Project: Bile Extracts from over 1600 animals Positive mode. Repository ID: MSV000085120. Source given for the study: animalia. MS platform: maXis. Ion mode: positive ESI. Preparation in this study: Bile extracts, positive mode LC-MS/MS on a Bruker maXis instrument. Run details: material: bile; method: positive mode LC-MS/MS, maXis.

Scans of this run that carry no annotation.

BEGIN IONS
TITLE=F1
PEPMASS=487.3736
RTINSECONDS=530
455.3468 87
456.3505 25
457.3527 4
487.3728 100
END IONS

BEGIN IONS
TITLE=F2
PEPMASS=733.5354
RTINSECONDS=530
147.1122 3
184.0688 10
437.2980 100
438.3113 27
439.2924 4
449.2404 5
729.5141 3
730.5313 7
731.5396 21
733.5371 87
END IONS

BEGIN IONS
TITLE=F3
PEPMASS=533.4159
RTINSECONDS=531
104.9959 5
167.0390 4
223.1234 4
264.2609 4
377.2986 4
461.3842 4
530.3979 9
531.4341 33
531.5671 4
533.4183 100
END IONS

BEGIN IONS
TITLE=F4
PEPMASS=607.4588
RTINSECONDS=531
195.0650 10
223.0800 7
225.1043 10
249.1424 17
349.2349 22
350.2365 12
565.3823 8
604.4656 20
605.4722 89
607.4609 100
END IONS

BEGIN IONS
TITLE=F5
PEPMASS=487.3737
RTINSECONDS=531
455.2365 3
455.3472 89
456.3510 27
457.3522 3
487.3728 100
END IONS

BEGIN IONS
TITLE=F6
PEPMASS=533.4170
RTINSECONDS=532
131.0730 4
237.0610 4
239.1005 4
377.2770 5
475.3692 7
530.4440 4
530.4796 6
531.3394 11
531.4418 40
533.4097 100
END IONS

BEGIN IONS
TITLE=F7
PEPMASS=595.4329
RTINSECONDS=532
211.0918 100
212.0959 13
227.0557 8
264.2687 22
315.1891 9
317.2074 61
367.3404 14
592.4606 13
593.4177 38
595.4321 48
END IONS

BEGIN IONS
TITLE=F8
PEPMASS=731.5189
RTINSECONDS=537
317.2059 16
369.3466 6
437.1876 3
437.3014 76
438.3025 22
439.3180 4
728.5055 3
728.5419 4
729.5195 13
731.5221 100
END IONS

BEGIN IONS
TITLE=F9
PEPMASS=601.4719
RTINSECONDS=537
317.2064 46
318.2124 13
319.2219 31
321.2333 19
532.3907 17
532.4670 94
533.4698 41
598.4687 14
599.4672 48
601.4772 100
END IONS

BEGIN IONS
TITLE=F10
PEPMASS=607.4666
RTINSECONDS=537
165.0851 7
223.1191 6
225.0967 7
317.2004 8
349.2313 8
557.4826 6
604.4297 11
604.4649 14
605.4642 69
607.4708 100
END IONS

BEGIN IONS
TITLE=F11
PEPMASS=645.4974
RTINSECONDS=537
223.1266 11
249.1443 9
263.1568 24
264.2599 11
335.2176 15
363.2472 77
364.2479 19
642.4926 13
643.4911 99
645.4938 100
END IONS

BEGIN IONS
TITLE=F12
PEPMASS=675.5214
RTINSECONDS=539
124.9935 3
184.0697 100
185.0735 8
308.2175 2
369.3525 2
391.2483 2
672.5053 4
673.5109 12
675.5150 15
END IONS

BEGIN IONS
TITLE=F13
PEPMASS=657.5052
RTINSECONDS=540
319.2177 8
339.2925 4
375.2484 9
377.2651 24
378.2778 5
379.2754 5
654.4727 5
655.4822 30
655.5899 4
657.5076 100
END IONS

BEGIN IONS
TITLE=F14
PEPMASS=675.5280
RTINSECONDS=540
124.9967 3
184.0700 100
185.0748 5
369.3513 3
391.2317 3
657.5363 2
672.4294 2
672.5061 5
673.5112 16
675.5230 23
END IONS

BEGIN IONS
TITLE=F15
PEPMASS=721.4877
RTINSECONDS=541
184.0697 25
225.1040 15
369.3492 15
465.2508 15
519.3323 12
519.3724 22
717.5334 16
718.5392 24
719.5435 63
721.4903 100
END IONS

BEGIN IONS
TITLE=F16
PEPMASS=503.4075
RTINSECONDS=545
250.2591 6
264.2706 8
471.4545 6
472.3738 10
474.3958 5
500.4080 6
501.3833 26
501.4245 29
501.5164 5
503.4044 100
END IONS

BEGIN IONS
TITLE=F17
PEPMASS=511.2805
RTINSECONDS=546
142.9342 95
228.2294 17
236.2356 17
264.2650 100
265.2680 19
266.2778 19
282.2753 9
284.2914 47
302.3059 9
494.4891 17
END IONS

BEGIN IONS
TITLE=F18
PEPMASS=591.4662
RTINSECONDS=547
139.0253 7
142.9341 67
223.1283 8
235.1589 6
239.0880 6
511.2613 6
573.4342 10
588.4662 8
589.4713 35
591.4665 100
END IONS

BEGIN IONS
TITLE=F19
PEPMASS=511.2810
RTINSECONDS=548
142.9337 100
228.2280 23
236.2314 9
264.2657 64
265.2733 12
266.2794 37
284.2924 88
285.2916 15
302.3016 24
494.4924 15
END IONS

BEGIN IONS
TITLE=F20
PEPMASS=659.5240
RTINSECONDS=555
237.1404 10
262.2429 6
264.2654 27
282.2802 5
319.2261 11
377.2668 37
378.2695 6
656.4852 6
657.5062 67
659.5236 100
END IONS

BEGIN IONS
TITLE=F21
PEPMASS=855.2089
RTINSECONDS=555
135.1093 1
159.1086 1
184.0746 1
223.0508 1
299.0609 1
357.0703 2
852.6225 1
853.5731 2
853.6250 1
855.2025 100
END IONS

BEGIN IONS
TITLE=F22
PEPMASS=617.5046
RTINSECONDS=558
223.1293 4
264.2695 4
319.2197 4
341.3013 4
361.2285 3
363.2422 4
539.9903 4
614.4836 3
615.4909 32
617.5010 100
END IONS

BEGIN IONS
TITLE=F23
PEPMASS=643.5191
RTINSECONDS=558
223.1292 2
263.1566 3
264.2649 12
265.2699 4
351.2436 3
361.2319 3
363.2448 19
364.2509 3
641.5051 16
643.5217 100
END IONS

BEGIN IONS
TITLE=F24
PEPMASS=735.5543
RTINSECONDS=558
184.0765 5
251.1264 5
353.2283 10
437.2998 24
453.2949 100
454.3017 29
455.2987 8
732.5312 7
733.5357 27
735.5504 61
END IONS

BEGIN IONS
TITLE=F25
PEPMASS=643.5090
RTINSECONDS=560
263.1653 4
264.2663 19
265.2652 3
282.2759 5
361.2354 3
363.2495 23
364.2492 5
640.5073 3
641.5105 21
643.5027 100
END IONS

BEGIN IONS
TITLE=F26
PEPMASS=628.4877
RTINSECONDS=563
264.2694 7
317.2081 9
318.2047 6
345.2343 11
560.4991 100
561.5002 39
562.5106 6
625.4778 4
626.4766 7
626.5276 5
END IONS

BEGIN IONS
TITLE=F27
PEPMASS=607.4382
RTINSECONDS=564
209.1140 7
225.1071 8
239.0873 100
240.0927 11
323.1906 6
325.2049 25
326.2051 8
604.4896 6
605.4667 37
607.4296 46
END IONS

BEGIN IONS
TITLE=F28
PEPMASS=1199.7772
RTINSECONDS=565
563.2225 2
603.4229 1
608.4366 1
673.5142 1
1196.7035 2
1197.6826 2
1197.7705 3
1199.7719 100
END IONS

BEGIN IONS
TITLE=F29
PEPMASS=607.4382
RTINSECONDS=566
139.0306 16
225.1056 31
239.0894 85
319.2239 12
321.2429 20
325.2117 67
326.2071 13
604.4476 13
604.4996 24
605.4660 100
END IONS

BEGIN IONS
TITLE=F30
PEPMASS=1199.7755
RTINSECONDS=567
615.5018 5
675.2817 5
1139.8142 4
1195.7672 5
1197.7646 21
1199.7780 100
END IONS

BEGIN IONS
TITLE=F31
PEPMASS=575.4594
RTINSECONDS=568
123.1131 6
147.1180 7
205.0412 94
206.0484 9
211.0567 5
544.4745 8
572.4651 10
573.4069 32
573.4822 75
575.4600 100
END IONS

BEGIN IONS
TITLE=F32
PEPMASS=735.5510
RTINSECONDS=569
335.2157 10
351.2130 24
353.2241 22
437.3008 14
453.2919 47
454.2943 23
732.5470 18
733.4287 10
733.5262 67
735.5598 100
END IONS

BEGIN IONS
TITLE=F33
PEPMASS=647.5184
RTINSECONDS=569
223.1282 10
264.2668 71
265.2697 14
277.1053 9
282.2746 21
363.2451 24
644.4919 14
644.5283 11
645.5333 100
647.5182 78
END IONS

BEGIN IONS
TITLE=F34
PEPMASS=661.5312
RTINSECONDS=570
237.1431 19
252.2682 11
264.2659 41
277.1772 13
351.2431 8
377.2615 66
378.2623 12
658.5194 24
659.5196 100
661.5325 89
END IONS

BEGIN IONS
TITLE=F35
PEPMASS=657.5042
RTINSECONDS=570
237.1462 12
317.2032 14
351.2346 5
375.2455 5
377.2596 35
378.2719 8
615.4834 7
655.4368 8
655.4962 22
657.5110 100
END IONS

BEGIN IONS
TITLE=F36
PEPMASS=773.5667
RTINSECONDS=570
469.2480 13
469.3268 100
470.3315 42
471.3087 7
471.3349 7
573.3913 6
770.5524 6
770.5996 9
771.5837 16
773.5680 89
END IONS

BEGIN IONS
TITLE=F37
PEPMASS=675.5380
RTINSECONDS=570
147.1123 3
184.0690 14
310.2289 5
369.3406 7
391.2760 7
672.4899 4
672.5602 6
673.4238 6
673.5404 35
675.5441 100
END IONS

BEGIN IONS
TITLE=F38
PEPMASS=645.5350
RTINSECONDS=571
223.1267 7
264.2655 31
277.1031 3
282.2797 5
345.2353 3
363.2488 15
365.2542 4
642.5126 23
643.5240 45
645.5356 100
END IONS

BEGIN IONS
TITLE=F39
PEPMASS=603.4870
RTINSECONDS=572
317.2049 47
319.2243 73
323.1779 22
323.2017 23
327.2207 18
347.2271 16
347.2544 24
349.2411 16
585.5362 15
601.4822 100
END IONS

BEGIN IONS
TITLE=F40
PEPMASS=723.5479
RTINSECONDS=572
319.2191 5
369.3469 5
469.3271 100
470.3271 28
471.3311 6
720.5589 19
721.4609 5
721.5309 11
721.5826 12
723.5453 64
END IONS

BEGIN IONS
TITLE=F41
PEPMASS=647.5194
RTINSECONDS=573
223.1283 4
264.2649 40
265.2690 7
282.2764 12
283.1145 4
363.2444 27
364.2523 8
644.5249 9
645.5376 82
647.5153 100
END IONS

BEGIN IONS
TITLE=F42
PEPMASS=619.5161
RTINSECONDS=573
253.1047 16
255.0798 5
264.2578 8
477.9761 5
540.0067 15
558.0231 6
560.4998 6
616.4989 17
617.5114 100
619.5224 100
END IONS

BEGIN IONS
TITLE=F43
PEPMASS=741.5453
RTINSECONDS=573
437.2981 100
438.3035 26
439.3058 5
739.5515 3
741.5427 32
END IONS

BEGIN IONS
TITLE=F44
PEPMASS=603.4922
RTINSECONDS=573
317.2071 14
319.2195 13
323.1942 15
325.2097 14
327.2289 9
347.2565 12
600.5231 6
600.5992 6
601.4864 43
603.4920 100
END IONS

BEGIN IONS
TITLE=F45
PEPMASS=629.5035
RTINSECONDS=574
317.2041 24
343.2190 8
347.2555 27
348.2570 8
560.4961 38
561.5064 13
562.5139 26
626.5120 8
627.4954 31
629.5076 100
END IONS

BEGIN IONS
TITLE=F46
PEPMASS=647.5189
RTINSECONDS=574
223.1287 14
249.1435 7
263.1571 11
264.2661 34
282.2780 8
363.2477 69
364.2532 16
644.5259 22
645.5332 100
647.5169 93
END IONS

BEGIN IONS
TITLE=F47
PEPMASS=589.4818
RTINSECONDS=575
209.1079 6
219.0648 6
225.0696 39
335.2601 8
345.2314 8
586.4568 6
586.5127 9
587.4062 15
587.4723 46
589.4828 100
END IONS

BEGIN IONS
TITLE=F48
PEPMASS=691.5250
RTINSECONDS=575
184.0688 5
437.2001 4
437.3000 100
438.3033 26
439.2995 4
623.4623 2
688.5503 7
689.5382 10
691.5274 42
END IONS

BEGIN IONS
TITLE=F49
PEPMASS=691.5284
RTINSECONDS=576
184.0666 3
437.3001 100
438.3032 29
439.3078 5
623.4535 2
688.5672 4
689.5417 8
691.5278 30
END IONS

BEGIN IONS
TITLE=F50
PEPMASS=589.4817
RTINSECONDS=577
225.0721 22
268.2998 7
331.2103 9
333.2351 8
335.2549 7
461.2950 6
487.3900 7
586.5192 9
587.4915 67
589.4859 100
END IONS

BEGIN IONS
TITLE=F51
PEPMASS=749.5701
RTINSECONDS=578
367.2162 2
469.3279 100
470.3305 31
471.3302 5
746.5890 2
747.5479 7
747.6172 3
749.5693 54
END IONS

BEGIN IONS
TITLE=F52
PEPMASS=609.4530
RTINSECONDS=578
239.0843 12
241.1014 7
291.2280 8
325.2114 100
326.2132 17
327.2193 6
341.2118 65
342.2183 10
606.4849 8
607.4705 55
END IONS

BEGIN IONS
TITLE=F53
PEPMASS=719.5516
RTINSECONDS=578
317.2044 12
335.2128 5
437.3004 100
438.3050 33
439.3160 5
716.5294 4
716.5701 4
717.4458 5
717.5450 53
719.5588 20
END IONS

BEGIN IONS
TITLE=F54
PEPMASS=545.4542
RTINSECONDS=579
95.0812 4
137.0919 4
282.2759 5
351.2557 6
445.3790 5
486.4068 7
542.4188 4
543.3901 9
543.4828 25
545.4545 100
END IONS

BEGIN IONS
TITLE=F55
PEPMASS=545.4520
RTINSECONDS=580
177.0060 7
235.1221 7
271.2570 6
285.3022 6
305.2393 10
434.3315 5
512.4091 6
542.5106 8
543.4736 33
545.4491 100
END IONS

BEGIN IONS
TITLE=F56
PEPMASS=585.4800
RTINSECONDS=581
219.0585 100
220.0582 13
303.2259 22
327.2231 9
369.3522 9
582.5964 54
583.4575 12
583.5375 12
583.6019 32
585.4840 78
END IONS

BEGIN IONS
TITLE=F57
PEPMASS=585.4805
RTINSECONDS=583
219.0575 100
220.0609 8
303.2244 4
326.2101 7
369.3482 5
582.5929 16
583.4471 5
583.5656 8
583.6028 13
585.4822 36
END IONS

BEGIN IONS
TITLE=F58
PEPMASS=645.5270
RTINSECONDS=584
209.0787 8
219.0558 10
264.2663 26
277.1008 17
279.1179 6
282.2719 10
361.2632 16
642.5184 10
643.5195 100
645.5322 93
END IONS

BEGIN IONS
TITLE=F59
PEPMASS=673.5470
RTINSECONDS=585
184.0743 40
237.1463 28
325.2077 10
327.2233 14
391.2799 35
607.4663 20
607.5059 11
670.5527 15
671.5413 27
673.5408 100
END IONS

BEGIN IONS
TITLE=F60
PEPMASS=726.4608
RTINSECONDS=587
685.4343 100
686.4374 45
687.4418 11
END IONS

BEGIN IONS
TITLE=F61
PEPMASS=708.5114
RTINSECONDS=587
439.2046 25
495.2624 89
496.2657 23
551.2534 20
551.3279 100
552.3256 37
607.3917 63
608.4020 31
663.4488 42
664.4512 23
END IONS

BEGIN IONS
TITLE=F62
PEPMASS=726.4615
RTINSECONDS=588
685.4328 100
686.4365 44
687.4420 10
END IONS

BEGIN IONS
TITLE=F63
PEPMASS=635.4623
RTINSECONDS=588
264.2660 2
265.1003 2
267.1181 100
268.1214 10
632.5318 3
633.4434 3
633.5295 6
635.4637 35
END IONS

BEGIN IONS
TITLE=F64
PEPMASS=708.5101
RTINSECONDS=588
437.3011 36
495.2618 100
551.3254 63
552.3279 36
607.3911 53
608.3855 22
663.4440 30
674.5557 27
705.5379 30
706.5670 22
END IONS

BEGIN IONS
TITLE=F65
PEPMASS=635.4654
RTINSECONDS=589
267.1177 100
268.1223 10
632.5383 4
633.4064 2
633.5123 7
635.4653 34
END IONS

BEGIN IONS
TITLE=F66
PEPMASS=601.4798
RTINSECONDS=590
231.0580 35
233.0704 38
345.2382 58
347.2267 14
347.2557 23
599.3964 26
599.4538 17
599.4945 27
599.5361 22
601.4843 100
END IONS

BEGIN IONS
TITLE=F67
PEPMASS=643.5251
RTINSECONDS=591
277.1098 2
319.2187 3
326.2230 2
361.2628 3
363.2758 3
640.4923 5
640.5345 3
640.5995 2
641.5130 13
643.5248 100
END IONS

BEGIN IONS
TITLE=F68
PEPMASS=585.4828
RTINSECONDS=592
219.0613 70
221.0769 33
303.2255 46
315.1913 45
362.3000 21
582.5591 53
582.5969 100
583.4598 55
583.5905 91
585.4820 70
END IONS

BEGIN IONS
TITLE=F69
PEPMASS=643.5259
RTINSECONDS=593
361.2533 3
361.2651 3
363.2551 3
369.3494 3
588.5334 3
640.4882 4
640.5512 3
641.4610 5
641.5167 9
643.5237 100
END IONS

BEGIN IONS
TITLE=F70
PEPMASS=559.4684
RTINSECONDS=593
95.0822 6
289.2107 7
303.2204 12
528.4506 8
530.4158 5
556.2953 5
556.4122 5
556.5798 5
557.4973 14
559.4746 100
END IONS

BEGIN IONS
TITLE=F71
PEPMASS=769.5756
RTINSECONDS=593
264.2681 4
437.1737 3
437.3017 100
438.2235 3
438.3038 26
485.3305 3
765.5977 3
766.5582 3
767.5677 5
769.5851 17
END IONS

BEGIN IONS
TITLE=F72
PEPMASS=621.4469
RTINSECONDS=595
253.1018 100
254.1063 11
255.1036 6
264.2571 6
475.9943 6
540.0037 10
558.0202 5
618.5214 11
619.5128 29
621.4502 28
END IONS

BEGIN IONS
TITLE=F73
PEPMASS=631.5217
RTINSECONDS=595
265.1028 16
267.1184 31
345.2390 11
347.2476 41
349.2566 19
349.2705 23
361.2630 10
628.5081 14
629.5089 69
631.5221 100
END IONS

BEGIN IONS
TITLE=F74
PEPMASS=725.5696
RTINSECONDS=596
469.3275 35
470.3289 9
588.5328 5
685.4346 100
686.4394 45
687.4431 10
722.5777 2
725.5673 21
END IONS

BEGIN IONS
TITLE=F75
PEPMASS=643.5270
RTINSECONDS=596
233.0675 8
319.2250 10
359.2577 41
360.2577 10
361.2708 11
367.3235 9
640.4517 9
640.5350 13
641.5142 72
643.5336 100
END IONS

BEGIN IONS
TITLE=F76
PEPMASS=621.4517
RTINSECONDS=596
251.0866 11
253.1038 100
254.1075 32
264.2672 33
475.9987 11
477.9763 12
540.0056 45
618.5054 28
619.5230 98
621.4515 31
END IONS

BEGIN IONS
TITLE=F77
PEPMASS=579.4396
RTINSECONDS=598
111.1103 2
147.1155 3
208.1327 2
211.0921 100
212.0950 9
369.3369 3
577.4324 2
577.4842 9
579.4377 33
END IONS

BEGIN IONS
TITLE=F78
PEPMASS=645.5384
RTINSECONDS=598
233.0775 14
264.2645 19
359.2555 7
361.2431 6
363.2908 6
601.4138 7
642.5143 13
643.4450 8
643.5263 66
645.5439 100
END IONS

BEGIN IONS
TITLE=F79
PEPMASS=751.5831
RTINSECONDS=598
367.2436 2
469.2005 3
469.3301 100
470.3295 29
471.3323 5
749.5665 6
751.5881 71
END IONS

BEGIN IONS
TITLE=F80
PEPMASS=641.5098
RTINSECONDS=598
233.0762 50
318.2242 7
359.1716 9
359.2571 84
360.2532 16
363.2830 7
601.4176 18
602.4048 10
639.4899 17
641.5177 100
END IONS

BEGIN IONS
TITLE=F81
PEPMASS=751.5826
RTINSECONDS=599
469.3249 100
470.3287 30
471.3364 6
749.5505 3
749.5826 3
751.5823 61
END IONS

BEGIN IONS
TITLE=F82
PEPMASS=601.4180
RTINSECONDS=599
109.0931 3
147.1113 5
161.1283 5
175.1424 7
233.0732 100
234.0753 10
235.0905 16
369.3487 6
599.5275 5
601.4131 20
END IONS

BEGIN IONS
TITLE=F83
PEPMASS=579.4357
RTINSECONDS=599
135.1101 3
167.0669 3
211.0903 100
212.0924 12
294.2647 3
325.2081 4
369.3130 3
369.3467 6
577.4720 10
579.4382 26
END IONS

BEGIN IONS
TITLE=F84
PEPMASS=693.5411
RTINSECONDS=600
437.2993 100
438.3044 26
439.3058 4
691.4756 2
691.5280 3
693.5437 28
END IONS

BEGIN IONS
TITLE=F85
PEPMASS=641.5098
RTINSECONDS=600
233.0636 18
269.1325 7
317.2029 11
359.2523 89
360.2536 26
575.5190 6
599.4616 6
601.4088 6
639.4915 10
641.5112 100
END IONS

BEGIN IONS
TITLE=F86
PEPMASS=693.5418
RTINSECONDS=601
437.3006 100
438.3037 26
439.3063 5
691.5300 2
691.5579 2
693.5405 30
END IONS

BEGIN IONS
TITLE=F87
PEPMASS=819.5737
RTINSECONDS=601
226.9465 5
469.2392 7
469.3264 58
470.3348 20
685.4445 4
751.4231 5
751.5805 100
752.5939 54
753.5868 14
817.6240 10
END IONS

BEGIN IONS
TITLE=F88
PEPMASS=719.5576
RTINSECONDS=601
437.3007 100
438.3047 28
439.3042 6
717.5596 6
719.5569 39
END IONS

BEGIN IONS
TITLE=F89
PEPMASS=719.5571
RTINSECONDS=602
437.2998 100
438.3047 28
439.3087 5
719.5557 31
END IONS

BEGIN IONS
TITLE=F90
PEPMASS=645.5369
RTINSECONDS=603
264.2588 20
277.0988 8
282.2876 7
361.2688 25
363.2841 32
543.4589 7
642.5063 10
643.4278 9
643.5226 59
645.5425 100
END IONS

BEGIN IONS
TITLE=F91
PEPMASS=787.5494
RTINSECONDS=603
397.3049 4
437.3003 100
438.3061 30
439.3110 5
717.5496 4
719.4212 4
719.5568 64
720.5634 33
721.5565 10
785.5496 4
END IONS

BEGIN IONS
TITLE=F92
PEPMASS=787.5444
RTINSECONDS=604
124.0838 4
437.2999 100
438.3044 24
439.3085 7
717.5444 3
719.5580 64
720.5580 27
721.5656 10
785.5688 8
785.6519 4
END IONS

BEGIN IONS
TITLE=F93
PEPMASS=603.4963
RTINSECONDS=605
147.1158 13
233.0732 100
234.0729 13
235.0955 39
237.1051 10
369.3572 10
587.5482 9
601.4270 20
601.5134 38
603.4901 57
END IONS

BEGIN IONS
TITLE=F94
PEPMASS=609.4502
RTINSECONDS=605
209.0781 14
241.1029 100
242.1026 10
264.2621 7
325.2122 23
326.2192 7
327.2257 35
328.2208 6
607.4290 6
609.4452 47
END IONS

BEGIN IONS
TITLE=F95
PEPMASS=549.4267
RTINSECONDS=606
109.0817 3
181.0796 100
182.0848 10
183.0571 7
264.2716 3
546.4217 4
546.5040 10
547.4776 9
547.5214 11
549.4236 31
END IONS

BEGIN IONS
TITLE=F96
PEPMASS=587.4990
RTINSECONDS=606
181.0613 9
181.0806 9
219.0526 9
221.0438 7
303.2288 11
305.2347 9
584.5940 11
585.4538 12
585.5107 11
587.4982 100
END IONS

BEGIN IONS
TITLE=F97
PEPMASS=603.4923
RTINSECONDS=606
135.1114 11
233.0749 100
234.0826 15
235.0603 12
235.0910 31
237.1089 18
587.5483 17
601.4139 24
601.5087 51
603.4951 92
END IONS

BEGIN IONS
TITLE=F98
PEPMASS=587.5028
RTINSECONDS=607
181.0776 9
219.0627 11
301.2011 7
305.2421 13
327.2234 13
328.2268 8
549.4272 8
585.4749 9
585.5091 9
587.4990 100
END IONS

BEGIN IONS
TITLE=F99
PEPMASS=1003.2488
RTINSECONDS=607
226.9502 5
299.0639 4
300.0510 3
355.0699 8
356.0608 5
357.0547 5
371.0854 5
373.0796 3
431.0909 6
1003.2446 100
END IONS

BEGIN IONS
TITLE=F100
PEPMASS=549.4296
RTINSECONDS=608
134.1059 3
161.1253 8
179.0643 6
181.0798 100
182.0861 9
183.0594 10
546.5083 8
547.4205 6
547.5009 8
549.4255 30
END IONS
